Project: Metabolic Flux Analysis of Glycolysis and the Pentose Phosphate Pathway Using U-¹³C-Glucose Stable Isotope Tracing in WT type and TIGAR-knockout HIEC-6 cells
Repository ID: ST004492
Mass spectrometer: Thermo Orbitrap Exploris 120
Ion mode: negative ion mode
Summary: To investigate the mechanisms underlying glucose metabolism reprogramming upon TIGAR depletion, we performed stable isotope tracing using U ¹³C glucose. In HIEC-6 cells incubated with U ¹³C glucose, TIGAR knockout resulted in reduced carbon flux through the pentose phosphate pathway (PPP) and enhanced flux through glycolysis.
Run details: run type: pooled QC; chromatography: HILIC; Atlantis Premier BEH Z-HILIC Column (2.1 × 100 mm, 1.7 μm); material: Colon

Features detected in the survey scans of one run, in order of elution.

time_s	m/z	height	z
27	280.1349	4.9e4	-
27	272.1193	4.0e4	-
27	192.8561	3.1e4	-
27	167.8344	3.1e4	-
27	201.9059	2.3e4	-
28	201.0224	2.3e5	-
28	313.2384	1.6e5	1
28	163.8403	8.8e4	-
28	182.0094	8.4e4	-
28	165.8373	8.1e4	-
28	315.1967	6.5e4	-
28	164.0176	5.8e4	-
28	327.1636	3.4e4	-
28	302.9850	2.4e4	-
28	236.0963	1.4e5	-
28	253.1236	9.6e4	-
28	349.2017	7.3e4	-
28	283.1337	4.5e4	-
28	161.0971	4.5e4	-
28	209.0818	4.4e4	-
28	190.8591	4.1e4	-
28	272.1688	3.3e4	-
29	295.1348	1.3e5	1
29	162.9824	1.2e5	-
29	205.1233	1.2e5	-
29	393.1007	9.5e4	1
29	255.1242	7.7e4	-
29	209.0676	6.9e4	-
29	220.1468	6.2e4	-
29	378.1535	5.6e4	-
29	325.2018	4.0e4	-
29	256.8462	2.5e4	-
29	238.8358	2.5e4	-
29	315.2540	1.2e5	1
29	243.1965	1.1e5	1
29	375.1788	6.3e4	-
29	271.1915	5.9e4	-
29	226.0065	5.1e4	-
29	321.2079	4.4e4	-
29	265.1809	4.0e4	-
